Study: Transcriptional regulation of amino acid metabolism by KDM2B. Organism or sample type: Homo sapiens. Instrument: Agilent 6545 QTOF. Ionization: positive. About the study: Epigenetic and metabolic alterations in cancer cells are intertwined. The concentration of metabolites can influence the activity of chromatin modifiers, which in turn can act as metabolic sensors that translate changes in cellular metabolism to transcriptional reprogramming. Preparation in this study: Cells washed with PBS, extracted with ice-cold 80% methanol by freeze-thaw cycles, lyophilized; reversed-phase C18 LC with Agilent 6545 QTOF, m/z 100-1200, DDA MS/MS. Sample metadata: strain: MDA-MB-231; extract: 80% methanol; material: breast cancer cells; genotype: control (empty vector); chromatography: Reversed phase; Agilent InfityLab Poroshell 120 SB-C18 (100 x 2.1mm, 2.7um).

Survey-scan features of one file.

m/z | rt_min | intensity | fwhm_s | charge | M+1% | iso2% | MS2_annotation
430.9134 | 1.08 | 2.9e7 | 3 | 1 | 7 | 2 |
498.9011 | 1.08 | 2.1e7 | 3 | 1 | 7 | 3 |
566.8889 | 1.08 | 1.7e7 | 3 | 1 | 9 | 3 |
634.8745 | 1.08 | 1.5e7 | 3 | - | - | - |
702.8612 | 1.08 | 1.2e7 | 3 | - | - | - |
340.9311 | 1.08 | 8.2e6 | 3 | 1 | 14 | 12 |
770.8476 | 1.08 | 7.7e6 | 3 | - | - | - |
838.8372 | 1.08 | 6.0e6 | 3 | - | - | - |
476.9064 | 1.08 | 5.2e6 | 3 | 1 | 20 | - |
544.8923 | 1.08 | 5.0e6 | 3 | 1 | 18 | - |
612.8795 | 1.08 | 4.2e6 | 3 | 1 | 22 | - |
680.8665 | 1.08 | 3.9e6 | 3 | - | - | - |
446.8867 | 1.08 | 3.6e6 | 3 | - | - | - |
748.8538 | 1.08 | 2.9e6 | 3 | - | - | - |
514.8749 | 1.08 | 2.5e6 | 3 | - | - | - |
532.8946 | 1.08 | 2.4e6 | 3 | - | - | - |
816.8416 | 1.08 | 2.1e6 | 2 | - | - | - |
582.8627 | 1.08 | 2.1e6 | 3 | - | - | - |
657.8711 | 1.08 | 1.9e6 | 2 | 1 | 51 | - |
650.8501 | 1.08 | 1.7e6 | 3 | - | - | - |
226.9509 | 1.09 | 1.2e8 | 3 | 1 | 4 | 1 |
90.9770 | 1.09 | 7.0e7 | 4 | 1 | 1 | - |
158.9637 | 1.09 | 4.4e7 | 4 | 1 | 2 | - |
294.9386 | 1.09 | 3.0e7 | 3 | 1 | 5 | 2 |
242.9251 | 1.09 | 1.2e7 | 3 | - | - | - |
378.8996 | 1.09 | 4.3e6 | 3 | - | - | - |
310.9124 | 1.09 | 4.0e6 | 3 | - | - | - |
174.9377 | 1.09 | 2.4e6 | 3 | - | - | - |
146.1649 | 1.10 | 2.6e8 | 9 | 1 | 8 | - |
300.9045 | 1.10 | 1.9e7 | 3 | - | - | - |
232.9166 | 1.10 | 1.6e7 | 3 | - | - | - |
308.2172 | 1.10 | 1.3e7 | 3 | 1 | 14 | - | C13H30N3O5+
368.8913 | 1.10 | 1.1e7 | 3 | - | - | - |
278.9220 | 1.10 | 9.9e6 | 3 | - | - | - |
112.1121 | 1.10 | 7.9e6 | 10 | 1 | 9 | - | C7H14N+
488.8718 | 1.10 | 3.3e6 | 3 | - | - | - |
365.2750 | 1.10 | 2.5e6 | 3 | - | - | - |
106.9507 | 1.10 | 2.3e6 | 3 | - | - | - |
248.8907 | 1.10 | 2.2e6 | 3 | - | - | - |
164.9300 | 1.11 | 6.3e7 | 3 | - | - | - |
